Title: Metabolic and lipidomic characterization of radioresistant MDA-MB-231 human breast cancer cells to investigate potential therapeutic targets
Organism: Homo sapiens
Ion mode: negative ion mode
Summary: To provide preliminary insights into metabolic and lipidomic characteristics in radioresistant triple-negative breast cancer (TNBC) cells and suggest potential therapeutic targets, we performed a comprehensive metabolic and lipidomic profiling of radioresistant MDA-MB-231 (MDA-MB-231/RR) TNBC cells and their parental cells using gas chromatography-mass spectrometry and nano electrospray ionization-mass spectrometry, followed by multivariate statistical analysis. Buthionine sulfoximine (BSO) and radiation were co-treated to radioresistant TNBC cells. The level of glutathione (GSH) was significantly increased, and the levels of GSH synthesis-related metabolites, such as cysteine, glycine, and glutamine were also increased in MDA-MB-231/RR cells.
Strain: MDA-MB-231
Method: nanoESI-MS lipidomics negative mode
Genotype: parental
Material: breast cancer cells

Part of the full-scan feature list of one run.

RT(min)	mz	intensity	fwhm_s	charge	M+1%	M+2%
1.85	580.3	4.5e3	6	-	-	-
1.85	590.0	4.4e3	8	-	-	-
1.85	592.5	4.4e3	3	-	-	-
1.85	1111.1	2.8e3	5	1	67	-
1.85	538.3	6.2e3	6	-	-	-
1.85	561.6	6.1e3	3	-	-	-
1.85	831.4	5.2e3	4	-	-	-
1.85	552.2	3.7e3	8	-	-	-
1.85	835.8	3.3e3	1	-	-	-
1.85	623.0	2.8e3	7	-	-	-
1.85	1093.4	2.4e3	2	-	-	-
1.85	810.1	5.0e3	4	1	77	-
1.85	758.8	4.4e3	7	-	-	-
1.85	818.5	4.2e3	5	-	-	-
1.85	833.6	4.0e3	9	-	-	-
1.85	633.3	4.0e3	3	-	-	-
1.85	762.1	3.6e3	4	-	-	-
1.85	597.8	3.5e3	12	-	-	-
1.85	507.1	3.2e3	3	-	-	-
1.85	1087.1	3.0e3	6	-	-	-
1.85	815.8	2.8e3	2	-	-	-
1.85	1041.6	2.8e3	3	-	-	-
1.85	658.8	2.7e3	2	-	-	-
1.85	657.0	2.5e3	7	-	-	-
1.85	643.2	2.5e3	4	-	-	-
1.85	814.2	2.3e3	2	1	81	-
1.85	1095.3	2.3e3	3	1	88	-
1.86	582.3	5.4e3	2	-	-	-
1.86	783.8	5.1e3	3	-	-	-
1.86	589.5	4.3e3	3	-	-	-
1.86	1063.8	4.2e3	2	-	-	-
1.86	863.6	4.2e3	6	-	-	-
1.86	837.4	3.7e3	4	-	-	-
1.86	635.1	3.6e3	7	-	-	-
1.86	569.2	3.3e3	4	-	-	-
1.86	888.6	3.1e3	4	1	77	-
1.86	627.2	2.9e3	2	-	-	-
1.86	750.6	2.9e3	4	1	60	-
1.86	1069.8	2.7e3	5	-	-	-
1.86	644.1	2.6e3	7	-	-	-
